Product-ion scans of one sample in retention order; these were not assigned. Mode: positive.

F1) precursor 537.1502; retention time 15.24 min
Ion m/z        intensity (%)
73.047         100
285.010        82
91.057         49
299.062        39
355.069        38
223.064        37
268.978        33
225.043        31
281.051        22
149.045        19
300.063        10
227.022        9
282.279        8
114.073        6

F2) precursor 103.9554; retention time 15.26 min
Ion m/z        intensity (%)
62.929         100
60.081         41
58.065         21
60.958         5

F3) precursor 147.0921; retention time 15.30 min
Ion m/z        intensity (%)
64.927         100
105.953        18
123.964        11
147.091        7

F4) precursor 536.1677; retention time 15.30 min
Ion m/z        intensity (%)
299.062        100
281.051        62
149.044        54
344.976        30
73.046         23
167.055        20
91.057         16
359.028        11
221.084        10
415.038        8
225.042        7
239.095        7
326.966        7
223.063        6

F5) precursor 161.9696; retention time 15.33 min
Ion m/z        intensity (%)
127.018        100
147.087        42
146.096        36
73.028         32
147.103        32

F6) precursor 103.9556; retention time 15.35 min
Ion m/z        intensity (%)
62.929         100
60.080         40
58.065         15
56.049         3

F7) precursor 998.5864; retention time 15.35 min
Ion m/z        intensity (%)
237.112        100
209.117        43
293.175        11
181.050        7
191.107        5
265.179        5
219.102        4
351.178        3
163.112        3
153.054        2
163.038        2

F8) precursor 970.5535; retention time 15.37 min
Ion m/z        intensity (%)
237.112        100
209.117        42
181.050        9
191.108        6
293.175        5
259.853        5
219.102        5
340.216        5
592.194        5
704.295        5
324.817        4
481.926        4
177.102        4
152.951        4

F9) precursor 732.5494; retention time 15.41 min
Ion m/z        intensity (%)
89.061         100
133.088        48
299.067        19
87.045         16
355.076        11
177.114        7
285.014        7
95.086         6
225.045        5
359.034        5
223.066        5
537.221        4
257.711        4
343.972        4

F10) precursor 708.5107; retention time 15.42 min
Ion m/z        intensity (%)
495.273        100
551.336        31
439.210        23
708.505        12
607.400        6
383.149        5
495.188        3
684.210        2

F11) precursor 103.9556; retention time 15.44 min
Ion m/z        intensity (%)
62.929         100
60.080         42
58.065         16
70.950         4

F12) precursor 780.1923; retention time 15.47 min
Ion m/z        intensity (%)
359.031        100
285.012        70
344.979        68
418.998        64
299.064        47
223.065        45
355.072        40
225.044        31
415.040        30
91.058         30
400.987        30
149.046        28
268.980        21
341.021        20

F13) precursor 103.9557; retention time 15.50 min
Ion m/z        intensity (%)
62.929         100
60.081         71
58.065         25

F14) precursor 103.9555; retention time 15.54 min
Ion m/z        intensity (%)
62.929         100
60.081         49
58.065         24
77.893         4

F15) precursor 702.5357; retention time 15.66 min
Ion m/z        intensity (%)
89.061         100
133.088        47
355.075        13
87.045         11
285.014        10
359.034        9
299.067        8
177.115        6
223.067        6
225.046        5
91.059         5
149.047        4
281.056        4
341.023        3

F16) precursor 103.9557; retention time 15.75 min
Ion m/z        intensity (%)
62.929         100
60.081         85
58.065         17

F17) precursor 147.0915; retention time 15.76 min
Ion m/z        intensity (%)
64.927         100
105.953        18
123.964        11
147.091        7

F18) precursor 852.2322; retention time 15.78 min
Ion m/z        intensity (%)
355.070        100
285.010        80
299.062        76
359.029        64
223.064        52
225.043        38
281.052        33
341.018        28
149.045        22
91.057         21
268.978        18
227.022        14
344.976        14
415.032        9

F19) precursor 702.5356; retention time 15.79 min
Ion m/z        intensity (%)
89.061         100
133.088        44
359.033        16
355.075        15
299.067        15
285.014        14
87.045         11
225.046        7
223.067        7
91.058         6
177.115        6
167.057        3
268.983        3

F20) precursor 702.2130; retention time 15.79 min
Ion m/z        intensity (%)
89.061         100
133.088        46
285.016        41
359.035        37
355.077        35
299.069        28
91.059         20
225.048        19
223.068        19
281.057        17
149.048        16
341.026        13
89.054         13
87.046         9

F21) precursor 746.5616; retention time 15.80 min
Ion m/z        intensity (%)
89.061         100
133.088        48
87.045         16
177.114        5
109.102        3
97.102         3
287.355        2
209.138        2
364.251        2
109.094        2
301.329        2
117.092        2
339.727        2
261.296        2

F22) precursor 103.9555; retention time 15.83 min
Ion m/z        intensity (%)
60.081         100
62.929         98
58.065         19
59.073         8

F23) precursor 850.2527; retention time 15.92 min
Ion m/z        intensity (%)
285.010        100
355.071        72
359.029        68
356.070        67
299.062        66
286.011        52
360.030        48
300.063        40
268.977        34
91.057         33
149.045        33
223.064        28
281.050        24
225.043        23

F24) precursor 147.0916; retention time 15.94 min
Ion m/z        intensity (%)
64.927         100
105.953        18
123.964        11
147.091        7

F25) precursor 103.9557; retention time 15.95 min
Ion m/z        intensity (%)
62.929         100
60.081         94
58.065         23
59.073         5

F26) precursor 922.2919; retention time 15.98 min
Ion m/z        intensity (%)
285.010        100
359.028        78
355.069        74
299.062        66
281.051        38
341.018        34
225.043        29
149.044        25
268.978        24
223.063        12
303.020        11
344.979        11
167.055        10
227.022        10

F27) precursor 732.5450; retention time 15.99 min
Ion m/z        intensity (%)
89.061         100
133.089        38
87.046         15
89.054         14
249.115        10
391.681        6
177.116        5
172.978        5
315.892        5
325.879        4

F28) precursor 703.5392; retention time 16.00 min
Ion m/z        intensity (%)
89.061         100
285.014        93
356.076        82
355.075        77
359.034        75
360.034        69
299.067        67
91.058         62
286.015        62
300.067        53
225.046        50
223.067        48
149.047        44
133.088        43

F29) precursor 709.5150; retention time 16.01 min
Ion m/z        intensity (%)
496.277        100
495.273        51
552.341        43
440.214        23
439.210        22
551.336        14
709.505        7
608.395        6
89.061         5
682.815        5
383.142        4
95.086         4
552.417        4
83.912         3

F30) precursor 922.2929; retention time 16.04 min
Ion m/z        intensity (%)
285.010        100
359.029        82
355.070        78
299.062        64
281.052        35
341.018        31
268.979        29
149.044        27
225.043        24
223.064        11
227.023        11
324.988        9
167.055        8
344.977        7

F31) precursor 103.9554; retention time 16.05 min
Ion m/z        intensity (%)
60.081         100
62.929         85
58.065         26
59.073         8

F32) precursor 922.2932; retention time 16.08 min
Ion m/z        intensity (%)
285.010        100
359.028        70
355.069        60
299.062        57
356.070        47
360.029        42
286.010        38
149.044        33
300.062        32
341.017        29
225.043        28
281.051        27
268.978        26
342.019        16

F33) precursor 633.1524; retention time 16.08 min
Ion m/z        intensity (%)
633.150        100
287.007        50
358.068        46
91.057         44
288.008        44
357.068        33
302.060        28
359.066        27
301.060        25
289.005        23
225.062        23
227.040        21
360.066        21
362.026        19

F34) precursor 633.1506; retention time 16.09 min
Ion m/z        intensity (%)
91.057         100
287.007        97
359.066        94
301.059        86
289.005        68
302.061        58
357.067        56
288.008        55
358.068        55
225.061        53
303.057        52
363.024        50
227.041        45
93.054         42

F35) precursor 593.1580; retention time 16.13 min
Ion m/z        intensity (%)
285.010        100
91.057         61
299.061        38
355.070        35
149.044        31
221.084        31
268.978        30
239.095        23
281.051        20
418.995        17
310.311        15
167.055        12
344.975        9
400.985        9

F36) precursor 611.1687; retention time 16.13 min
Ion m/z        intensity (%)
285.010        100
355.069        68
225.043        62
91.057         58
268.978        35
223.064        34
227.022        26
359.028        26
149.044        22
299.062        22
281.051        18
303.021        15
341.019        10
167.055        10

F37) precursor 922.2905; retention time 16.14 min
Ion m/z        intensity (%)
285.010        100
359.028        74
299.062        65
355.070        63
356.070        40
286.010        39
360.028        38
149.045        31
300.063        30
268.979        29
281.052        29
225.043        28
341.018        22
223.064        15

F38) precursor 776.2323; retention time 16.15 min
Ion m/z        intensity (%)
285.012        100
355.072        96
299.064        84
359.031        81
281.054        40
225.045        37
149.046        36
223.065        35
341.020        30
268.980        28
91.058         26
167.056        14
227.024        9
344.978        9

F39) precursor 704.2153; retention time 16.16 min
Ion m/z        intensity (%)
299.067        100
361.032        99
285.015        96
91.059         95
359.034        84
357.074        79
355.075        73
301.065        71
287.012        58
223.067        56
225.046        50
360.034        48
300.067        47
356.076        36

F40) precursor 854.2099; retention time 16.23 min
Ion m/z        intensity (%)
359.028        100
285.010        67
344.976        58
299.062        58
418.996        56
149.045        44
223.064        42
355.070        36
91.057         30
281.051        28
225.043        27
400.985        25
415.036        24
341.017        16

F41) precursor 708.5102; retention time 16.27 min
Ion m/z        intensity (%)
495.265        100
551.327        37
439.203        28
607.390        7
383.141        6
89.060         5
133.086        3

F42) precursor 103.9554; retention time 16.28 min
Ion m/z        intensity (%)
60.080         100
62.929         58
58.065         23
59.073         12

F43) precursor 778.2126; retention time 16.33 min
Ion m/z        intensity (%)
299.062        100
355.069        100
285.010        69
359.028        67
223.064        64
225.043        53
281.052        45
341.017        24
149.045        21
268.978        20
91.057         18
227.022        14
429.088        10
167.055        7

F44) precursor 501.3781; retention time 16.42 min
Ion m/z        intensity (%)
501.377        100
319.136        23
89.060         12
75.077         7
274.145        6
350.968        6
109.101        6

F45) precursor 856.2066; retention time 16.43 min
Ion m/z        intensity (%)
359.028        100
361.026        88
285.010        51
360.029        49
344.976        43
299.061        41
225.043        40
149.045        40
91.057         39
346.974        38
355.069        35
223.064        34
345.977        29
341.017        28

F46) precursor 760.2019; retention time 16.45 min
Ion m/z        intensity (%)
299.061        100
285.010        91
355.069        78
225.043        64
223.064        53
281.051        50
359.027        36
268.978        23
91.057         21
341.017        15
227.022        14
149.045        11
283.031        8
303.020        7

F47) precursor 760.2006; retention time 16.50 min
Ion m/z        intensity (%)
299.062        100
285.010        87
355.069        74
225.043        63
223.064        53
281.051        49
359.028        40
268.978        23
91.057         18
227.022        15
341.018        13
149.045        9
303.021        8
283.031        7

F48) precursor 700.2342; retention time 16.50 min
Ion m/z        intensity (%)
285.010        100
355.069        88
299.062        81
359.028        61
91.057         43
225.043        38
281.051        38
223.064        29
268.978        28
341.018        23
149.045        22
167.055        9
227.022        9
303.020        7

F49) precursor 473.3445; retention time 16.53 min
Ion m/z        intensity (%)
361.192        100
305.130        57
473.343        40
249.067        15
417.251        5
124.903        4
192.057        4
77.091         4

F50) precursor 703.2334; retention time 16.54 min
Ion m/z        intensity (%)
91.058         100
285.015        93
286.015        79
299.067        75
356.076        72
287.012        70
357.074        68
300.067        68
301.065        58
355.075        56
361.032        54
358.074        52
360.034        52
359.034        45

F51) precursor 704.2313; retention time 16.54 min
Ion m/z        intensity (%)
287.012        100
357.073        94
91.058         89
301.065        78
361.032        74
285.015        65
299.067        53
286.015        52
283.054        40
355.075        36
356.076        36
300.067        36
358.074        34
149.047        33

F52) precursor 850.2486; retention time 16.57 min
Ion m/z        intensity (%)
285.011        100
355.070        80
299.063        74
359.029        69
341.018        37
281.053        32
225.043        31
149.045        28
223.065        26
91.057         25
268.978        22
311.292        14
324.986        13
167.056        12

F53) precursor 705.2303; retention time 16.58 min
Ion m/z        intensity (%)
301.065        100
91.058         98
361.032        75
287.013        73
358.073        67
362.032        64
357.073        62
302.065        60
300.067        57
288.012        46
285.015        45
286.015        42
299.067        40
359.073        33

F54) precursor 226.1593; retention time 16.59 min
Ion m/z        intensity (%)
117.979        100
99.969         61
98.961         58
116.972        54
226.159        38
114.956        26
115.964        25
139.988        17
75.945         8
140.996        7
124.075        7
126.967        6
143.959        6
57.935         6

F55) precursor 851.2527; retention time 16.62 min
Ion m/z        intensity (%)
285.010        100
355.069        70
299.062        60
359.028        59
356.070        53
286.010        43
360.028        39
149.045        33
300.062        32
225.043        31
91.057         30
281.052        29
268.978        26
341.018        24

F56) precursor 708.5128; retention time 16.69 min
Ion m/z        intensity (%)
495.277        100
551.340        41
439.213        30
89.061         13
133.088        10
708.511        9
607.405        5
383.150        5
177.115        2

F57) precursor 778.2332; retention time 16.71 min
Ion m/z        intensity (%)
285.010        100
299.062        79
357.068        67
355.070        61
361.025        59
359.028        53
225.043        47
287.008        45
149.045        44
281.051        42
223.063        41
301.060        41
286.011        39
91.057         37

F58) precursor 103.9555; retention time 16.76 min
Ion m/z        intensity (%)
60.081         100
62.929         37
58.065         27
59.073         6

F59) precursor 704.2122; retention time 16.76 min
Ion m/z        intensity (%)
299.062        100
361.026        94
285.010        92
91.057         86
359.028        80
357.068        75
301.060        68
355.070        65
287.008        61
223.064        52
225.043        51
360.028        45
300.063        44
286.010        38

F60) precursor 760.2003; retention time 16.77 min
Ion m/z        intensity (%)
299.062        100
285.010        65
225.043        57
355.070        50
281.052        50
223.064        48
359.029        32
149.045        17
227.022        16
91.057         16
341.018        16
344.976        12
415.037        12
268.979        11

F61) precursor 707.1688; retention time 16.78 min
Ion m/z        intensity (%)
287.013        100
91.059         97
358.074        90
301.065        86
362.033        74
361.033        72
288.013        68
357.074        67
302.066        62
286.016        56
359.072        53
363.031        50
149.047        45
285.015        44

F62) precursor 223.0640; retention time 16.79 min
Ion m/z        intensity (%)
73.046         100
209.011        87
91.057         78
151.976        40
130.988        37

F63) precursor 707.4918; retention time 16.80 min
Ion m/z        intensity (%)
707.501        100
287.012        54
91.058         51
358.073        48
362.032        40
301.065        38
288.013        35
357.073        32
361.032        32
363.030        25
302.065        24
359.072        22
285.015        21
300.068        21

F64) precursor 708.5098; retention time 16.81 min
Ion m/z        intensity (%)
495.266        100
551.327        36
439.203        31
89.060         9
607.390        7
383.141        5
133.086        5

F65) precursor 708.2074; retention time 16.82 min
Ion m/z        intensity (%)
495.273        100
551.336        35
439.210        25
607.401        5
89.060         4
287.011        2
133.087        2
383.150        2

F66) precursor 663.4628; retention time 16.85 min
Ion m/z        intensity (%)
663.464        100
495.265        94
439.203        58
383.141        16
551.327        12
327.076        3
278.113        3
611.560        3
124.098        3

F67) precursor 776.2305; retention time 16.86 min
Ion m/z        intensity (%)
285.010        100
299.062        84
359.028        82
355.069        81
225.043        50
281.051        45
341.018        37
149.045        31
223.063        31
91.057         25
268.979        22
227.022        12
303.019        11
283.029        10

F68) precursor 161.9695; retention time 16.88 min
Ion m/z        intensity (%)
146.096        100
147.104        90
104.945        28
111.986        26
126.967        25

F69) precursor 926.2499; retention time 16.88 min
Ion m/z        intensity (%)
355.070        100
285.010        86
359.028        83
299.062        82
225.043        57
223.064        46
281.051        43
268.978        31
149.045        26
341.018        22
227.022        19
167.055        13
287.008        12
357.068        10

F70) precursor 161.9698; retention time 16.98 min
Ion m/z        intensity (%)
147.104        100
146.097        86
107.946        35
158.046        35

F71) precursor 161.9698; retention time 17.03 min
Ion m/z        intensity (%)
147.104        100
146.096        92
63.903         35

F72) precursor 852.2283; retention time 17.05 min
Ion m/z        intensity (%)
355.069        100
285.010        74
359.028        66
299.062        62
225.043        35
223.064        28
341.017        26
281.051        26
268.978        20
149.044        20
91.057         12
167.055        12
429.088        11
344.977        10

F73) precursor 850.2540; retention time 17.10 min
Ion m/z        intensity (%)
285.010        100
355.069        88
359.028        72
299.062        62
225.043        33
281.052        28
268.979        28
149.045        25
91.057         24
341.018        23
223.064        20
167.055        13
303.021        9
344.976        9

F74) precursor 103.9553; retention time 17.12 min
Ion m/z        intensity (%)
60.080         100
62.929         28
58.065         25

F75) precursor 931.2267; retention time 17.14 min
Ion m/z        intensity (%)
931.222        100
287.007        34
361.022        14
301.059        14
363.020        13
286.009        13
288.009        13
357.068        12
362.026        12
283.050        11
358.066        11
359.066        10
289.006        10
300.064        9

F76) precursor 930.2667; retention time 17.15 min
Ion m/z        intensity (%)
287.007        100
361.026        82
357.068        80
301.059        56
285.010        56
288.008        49
362.026        48
286.010        46
358.068        45
359.066        40
363.023        38
299.061        37
149.044        37
289.006        36

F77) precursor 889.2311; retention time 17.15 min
Ion m/z        intensity (%)
359.028        100
285.010        71
149.044        56
299.062        55
225.044        54
221.085        44
341.018        37
239.095        35
281.051        27
167.056        26
355.069        25
418.996        18
344.976        17
324.988        15

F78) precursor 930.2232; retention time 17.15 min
Ion m/z        intensity (%)
930.224        100
287.008        68
361.026        61
357.067        56
285.010        51
301.060        47
362.026        47
363.024        44
358.068        37
286.011        34
288.007        34
359.067        31
356.070        29
149.045        26

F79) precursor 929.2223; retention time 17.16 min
Ion m/z        intensity (%)
287.008        100
285.010        84
361.026        79
357.067        75
286.010        67
929.222        61
301.060        58
299.062        54
362.026        52
358.068        49
149.044        47
300.062        46
356.070        44
288.008        43

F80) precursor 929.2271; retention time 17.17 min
Ion m/z        intensity (%)
287.007        100
361.026        84
285.010        83
357.067        71
301.059        63
929.220        58
286.010        56
358.068        54
362.026        53
300.062        51
299.061        50
149.045        49
360.028        48
356.070        46

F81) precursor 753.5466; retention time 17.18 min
Ion m/z        intensity (%)
497.309        100
753.544        74
313.273        14
656.933        7
482.999        6
94.037         4

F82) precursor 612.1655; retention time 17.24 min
Ion m/z        intensity (%)
299.062        100
355.069        69
225.043        55
223.063        54
281.051        53
285.010        29
91.057         15
227.022        13
311.315        11
282.279        11
283.282        10
268.979        8
310.311        6
283.031        5

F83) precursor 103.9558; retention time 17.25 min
Ion m/z        intensity (%)
60.081         100
58.065         26
62.929         18
59.073         6

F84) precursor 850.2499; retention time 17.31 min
Ion m/z        intensity (%)
285.010        100
359.028        74
355.070        74
299.062        69
281.052        35
341.016        27
149.045        26
223.064        25
225.042        24
268.979        24
91.057         19
311.297        12
167.055        10
227.022        10

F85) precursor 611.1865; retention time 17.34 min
Ion m/z        intensity (%)
285.010        100
356.070        87
239.095        77
91.057         76
286.010        74
299.062        66
355.069        63
300.062        59
240.096        47
167.055        44
149.045        31
419.995        29
268.978        29
269.979        18

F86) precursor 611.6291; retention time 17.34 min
Ion m/z        intensity (%)
285.010        100
356.070        85
91.057         80
286.010        74
355.069        61
311.314        60
149.045        60
221.084        60
282.279        52
299.062        50
283.282        49
310.311        49
239.095        42
300.063        41

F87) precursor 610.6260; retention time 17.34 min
Ion m/z        intensity (%)
285.009        100
355.069        84
282.279        72
310.310        71
221.084        51
299.061        50
91.057         49
149.045        42
239.095        35
268.978        29
281.051        27
418.994        20
281.295        17
167.055        16

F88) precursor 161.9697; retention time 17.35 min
Ion m/z        intensity (%)
146.096        100
147.104        67
147.087        33
127.018        22
97.059         18

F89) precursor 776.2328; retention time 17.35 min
Ion m/z        intensity (%)
285.010        100
355.070        87
359.028        80
299.062        78
281.052        40
225.043        40
341.018        33
223.064        33
149.045        32
268.979        27
91.057         25
167.055        13
227.023        12
344.976        10

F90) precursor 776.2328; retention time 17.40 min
Ion m/z        intensity (%)
285.010        100
355.070        97
359.028        78
299.062        76
225.043        41
281.052        40
341.018        34
149.044        33
268.978        28
223.064        28
91.057         27
227.022        14
167.055        12
303.020        11

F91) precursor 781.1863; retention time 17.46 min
Ion m/z        intensity (%)
781.186        100
287.008        69
301.060        52
358.068        50
357.068        49
361.026        45
286.010        39
91.057         39
362.026        36
285.010        35
288.008        34
302.060        34
356.070        31
299.062        31

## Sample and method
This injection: run type: blank; method: Orbitrap ID-X, LC-MS/MS
Project: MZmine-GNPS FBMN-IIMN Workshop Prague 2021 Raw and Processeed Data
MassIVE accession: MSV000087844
